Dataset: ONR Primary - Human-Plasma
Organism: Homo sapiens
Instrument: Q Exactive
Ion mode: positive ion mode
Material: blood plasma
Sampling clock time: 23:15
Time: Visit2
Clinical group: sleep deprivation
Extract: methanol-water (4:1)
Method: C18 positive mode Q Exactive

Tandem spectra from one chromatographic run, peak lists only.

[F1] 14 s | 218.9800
m/z                   RelativeIntensity [%]
-------------------------------------------
62.9821               17
82.9450               25
86.9930               11
90.9766               6
159.0505              100
177.0610              58
202.0562              6

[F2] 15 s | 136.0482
m/z                   RelativeIntensity [%]
-------------------------------------------
58.9537               1
94.0653               1
107.0489              1
117.9902              3
136.0482              100

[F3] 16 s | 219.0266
m/z                   RelativeIntensity [%]
-------------------------------------------
62.9821               8
80.9479               5
82.9450               100
86.9931               4
87.9771               4
90.9766               23
98.9753               5
116.9859              5
130.1226              3
134.9964              3
159.0505              45
162.0506              3
177.0609              33
203.0401              3

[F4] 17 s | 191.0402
m/z                   RelativeIntensity [%]
-------------------------------------------
58.0656               1
62.9821               5
80.9479               1
173.0298              23
174.0134              1
191.0403              100

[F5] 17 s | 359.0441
m/z                   RelativeIntensity [%]
-------------------------------------------
62.9822               9
132.0032              9
134.0188              5
138.0524              4
146.0188              4
199.9905              19
204.0243              16
255.0329              9
257.0483              8
269.0482              54
287.0586              17
301.0380              14
315.0532              5
359.0438              100

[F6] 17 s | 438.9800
m/z                   RelativeIntensity [%]
-------------------------------------------
62.9821               4
80.9480               12
82.9450               2
199.9904              5
255.0331              2
323.0197              3
381.0234              15
403.0077              100
404.0125              6

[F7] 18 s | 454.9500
m/z                   RelativeIntensity [%]
-------------------------------------------
80.9480               47
82.9449               6
96.9219               11
162.0504              5
164.0296              3
164.9301              2
244.8711              2
381.0237              3
396.9909              100
397.9943              3
418.9813              27
454.9487              9

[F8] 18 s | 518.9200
m/z                   RelativeIntensity [%]
-------------------------------------------
80.9480               18
82.9451               4
96.9219               9
112.8959              3
403.0077              100
460.9655              28

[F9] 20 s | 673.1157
m/z                   RelativeIntensity [%]
-------------------------------------------
132.0030              3
199.9905              5
203.0768              2
204.0243              8
221.0876              2
279.0565              5
315.0795              61
316.0825              2
337.0618              100
338.0668              4
359.0463              3
381.0257              29

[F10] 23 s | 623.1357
m/z                   RelativeIntensity [%]
-------------------------------------------
56.9652               4
125.1072              2
199.0756              5
217.0851              2
225.0547              17
243.0652              21
261.0755              5
269.0442              12
287.0546              44
305.0652              17
331.0446              100
332.0480              5
349.0552              4

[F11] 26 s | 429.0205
m/z                   RelativeIntensity [%]
-------------------------------------------
56.9652               8
199.0751              4
201.0550              3
225.0542              19
243.0653              25
261.0757              4
269.0429              15
287.0544              56
288.0574              3
305.0645              19
331.0445              100
332.0468              4
349.0559              4

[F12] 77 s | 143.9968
m/z                   RelativeIntensity [%]
-------------------------------------------
56.9652               2
78.9972               4
84.9597               100
97.0076               18
102.9701              23
120.0235              54
120.9807              9
122.0191              50

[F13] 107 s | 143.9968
m/z                   RelativeIntensity [%]
-------------------------------------------
56.9653               2
78.9972               4
84.9597               100
97.0076               21
102.9702              25
120.0235              54
120.9808              12
122.0191              47

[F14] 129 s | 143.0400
m/z                   RelativeIntensity [%]
-------------------------------------------
60.9581               4
78.9973               4
83.0856               3
84.9597               51
97.0075               27
102.0127              5
102.9702              12
120.0235              100
120.9809              7

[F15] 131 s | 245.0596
m/z                   RelativeIntensity [%]
-------------------------------------------
54.9933               3
86.0965               14
112.0938              3
181.0179              34
184.0039              8
199.0277              100
217.0388              15

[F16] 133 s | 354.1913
m/z                   RelativeIntensity [%]
-------------------------------------------
119.1140              7
190.1229              100
247.8345              9
295.1134              17
354.1907              92

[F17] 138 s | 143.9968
m/z                   RelativeIntensity [%]
-------------------------------------------
60.9581               4
78.9972               5
84.9597               100
97.0076               28
102.0128              5
102.9702              21
120.0235              81
120.9807              10
121.0270              2
122.0191              65

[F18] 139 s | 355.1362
m/z                   RelativeIntensity [%]
-------------------------------------------
149.1213              5
178.9912              6
190.1230              34
295.1127              7
355.1367              100

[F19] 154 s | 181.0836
m/z                   RelativeIntensity [%]
-------------------------------------------
56.9652               100
97.1267               5
97.9912               24
110.9030              5
116.0019              42
116.9721              79
137.8646              6
139.9889              16
140.0678              24
140.9511              22
181.0833              25

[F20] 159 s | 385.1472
m/z                   RelativeIntensity [%]
-------------------------------------------
62.9397               4
90.8583               5
160.8825              5
218.1692              5
220.1334              29
348.2883              5
385.1472              100

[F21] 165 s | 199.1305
m/z                   RelativeIntensity [%]
-------------------------------------------
74.0966               100
91.0540               66
100.0758              28
158.8524              6
199.1301              78

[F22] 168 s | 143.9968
m/z                   RelativeIntensity [%]
-------------------------------------------
56.9653               3
60.9580               6
78.9971               6
79.0179               6
84.9597               100
88.0232               3
97.0076               33
102.0127              2
102.9702              25
120.0235              95
120.9809              13
121.9657              3
122.0192              90

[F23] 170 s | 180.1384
m/z                   RelativeIntensity [%]
-------------------------------------------
56.9652               100
97.9913               33
116.0019              37
116.9720              17
123.0676              5
134.0124              22
139.9886              2
165.0696              2
166.0772              2
180.1380              85

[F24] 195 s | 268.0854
m/z                   RelativeIntensity [%]
-------------------------------------------
61.9910               6
225.0651              8
227.0584              47
228.8894              7
245.0686              100
263.0796              44

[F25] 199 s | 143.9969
m/z                   RelativeIntensity [%]
-------------------------------------------
60.9581               7
78.9970               3
79.0180               11
84.9597               100
88.0233               7
97.0076               35
102.0129              8
102.9702              20
120.0235              78
120.9650              2
120.9809              9
121.0265              2
121.9659              2
122.0192              88

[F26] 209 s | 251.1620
m/z                   RelativeIntensity [%]
-------------------------------------------
80.9480               6
229.0742              5
232.2602              3
251.1614              100

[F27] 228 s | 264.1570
m/z                   RelativeIntensity [%]
-------------------------------------------
75.8902               6
159.9688              8
175.1479              8
185.0795              6
202.0639              7
232.1692              13
264.1568              100

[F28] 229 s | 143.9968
m/z                   RelativeIntensity [%]
-------------------------------------------
56.9652               7
60.9580               10
79.0180               26
84.9597               95
88.0232               16
97.0076               30
102.9700              19
120.0235              57
120.9806              7
121.0267              2
122.0191              100

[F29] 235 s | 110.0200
m/z                   RelativeIntensity [%]
-------------------------------------------
54.0312               3
55.0548               4
67.0546               33
77.9989               4
81.0700               5
83.0603               3
87.0041               100
96.0088               11

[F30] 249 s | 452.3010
m/z                   RelativeIntensity [%]
-------------------------------------------
101.0512              6
119.9746              6
122.0178              6
146.8946              5
205.7760              6
234.7744              6
288.2315              58
301.8757              6
301.9146              6
350.9053              7
452.3041              100

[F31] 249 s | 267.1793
m/z                   RelativeIntensity [%]
-------------------------------------------
58.9865               4
83.0216               26
113.9557              6
114.1475              6
139.0981              5
207.1462              29
267.1780              100

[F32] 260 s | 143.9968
m/z                   RelativeIntensity [%]
-------------------------------------------
56.9652               8
60.9580               11
70.0128               3
79.0180               48
84.9598               69
88.0232               33
97.0076               22
97.0281               2
102.0133              2
102.9702              18
120.0235              37
120.9807              7
121.9661              8
122.0191              100

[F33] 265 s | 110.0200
m/z                   RelativeIntensity [%]
-------------------------------------------
55.0546               2
67.0545               26
69.0450               2
72.9374               3
77.9986               3
80.0306               2
81.0702               4
86.0064               3
87.0040               100
90.9479               2
96.0091               10

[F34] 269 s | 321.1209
m/z                   RelativeIntensity [%]
-------------------------------------------
51.3803               19
54.3940               19
63.3835               23
68.2692               19
131.2796              25
290.2107              100

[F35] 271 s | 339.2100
m/z                   RelativeIntensity [%]
-------------------------------------------
63.0252               6
65.9882               6
66.0965               7
119.1486              6
193.1963              6
211.1489              7
321.2580              15
330.1396              7
339.2138              100

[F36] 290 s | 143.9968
m/z                   RelativeIntensity [%]
-------------------------------------------
60.9581               13
62.9294               14
70.0128               8
79.0180               54
84.9598               67
88.0231               39
97.0075               14
102.9703              16
103.9553              10
120.0236              27
120.9648              9
120.9805              10
121.9660              100
122.0192              69

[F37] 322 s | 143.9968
m/z                   RelativeIntensity [%]
-------------------------------------------
56.9652               6
60.9580               10
62.9294               19
79.0181               36
84.9597               38
88.0232               30
97.0076               6
102.9704              10
103.9555              14
120.0236              16
120.9644              8
120.9806              2
121.9661              100
122.0191              42

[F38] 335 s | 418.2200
m/z                   RelativeIntensity [%]
-------------------------------------------
117.0548              2
119.0854              100
120.0888              67
121.0922              18
140.0378              3

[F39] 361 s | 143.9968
m/z                   RelativeIntensity [%]
-------------------------------------------
56.9652               9
60.9580               7
62.9294               15
70.0128               3
79.0180               62
84.9597               34
88.0232               41
102.9700              10
103.9556              7
120.0234              12
120.9646              8
120.9805              3
121.9661              100
122.0193              32

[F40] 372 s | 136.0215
m/z                   RelativeIntensity [%]
-------------------------------------------
56.9773               2
67.0546               3
70.9421               3
79.0544               3
81.0698               2
93.0697               3
107.0851              4
109.0761              4
111.9680              3
136.0215              100

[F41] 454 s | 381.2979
m/z                   RelativeIntensity [%]
-------------------------------------------
67.1167               6
76.4456               5
129.0476              7
130.3835              6
138.4789              6
147.3243              6
196.3399              7
381.2930              100

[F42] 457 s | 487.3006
m/z                   RelativeIntensity [%]
-------------------------------------------
57.0704               42
68.0900               2
96.9354               2
263.0461              41
319.1089              57
375.1245              4
375.1725              100
376.1764              11
403.3307              3
431.2355              23
451.3018              30

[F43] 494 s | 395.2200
m/z                   RelativeIntensity [%]
-------------------------------------------
116.9718              35
116.9843              24
130.9995              31
145.0155              22
158.9956              35
173.0108              59
174.9898              76
177.0050              40
185.0105              23
189.0052              69
203.0213              24
313.1651              34
331.1778              100
349.1893              59

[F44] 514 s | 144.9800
m/z                   RelativeIntensity [%]
-------------------------------------------
62.9295               19
103.9555              10
120.9652              2
121.9661              100
144.9822              4

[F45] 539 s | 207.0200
m/z                   RelativeIntensity [%]
-------------------------------------------
113.9638              5
115.9640              100
116.9722              7
124.0867              5
133.9745              38
148.0871              6
156.9903              5
165.1139              10
165.9906              8
184.0016              12

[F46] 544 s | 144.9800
m/z                   RelativeIntensity [%]
-------------------------------------------
62.9294               19
103.9555              11
120.9648              4
121.9661              100
122.9641              2
144.9818              3

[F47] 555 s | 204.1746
m/z                   RelativeIntensity [%]
-------------------------------------------
72.9374               6
113.9636              100
131.9741              54
154.9901              7
187.1475              2
204.1745              35

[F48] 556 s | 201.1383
m/z                   RelativeIntensity [%]
-------------------------------------------
77.1105               2
201.1378              100

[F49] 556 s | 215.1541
m/z                   RelativeIntensity [%]
-------------------------------------------
74.0965               3
92.8998               4
133.9295              32
143.8387              3
149.9404              7
151.9397              100
154.1873              3
169.9508              5
174.9550              5
215.1539              95

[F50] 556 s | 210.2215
m/z                   RelativeIntensity [%]
-------------------------------------------
83.0854               5
119.9570              17
128.9508              44
137.9673              6
146.9612              48
161.9056              4
210.2218              100

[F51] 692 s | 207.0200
m/z                   RelativeIntensity [%]
-------------------------------------------
115.9640              100
116.9718              8
133.9745              34
156.9906              4
165.9909              6
184.0010              11

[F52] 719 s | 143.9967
m/z                   RelativeIntensity [%]
-------------------------------------------
56.9652               13
60.9580               10
62.9294               19
70.0128               11
79.0180               84
84.9597               68
88.0231               53
102.9701              15
103.9555              8
120.0235              8
120.9648              20
120.9802              6
121.9660              100
122.0191              30

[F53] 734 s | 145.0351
m/z                   RelativeIntensity [%]
-------------------------------------------
62.9294               7
84.9598               15
97.0076               9
99.0439               2
102.9704              3
103.9554              3
104.0086              2
121.9661              34
122.0191              100
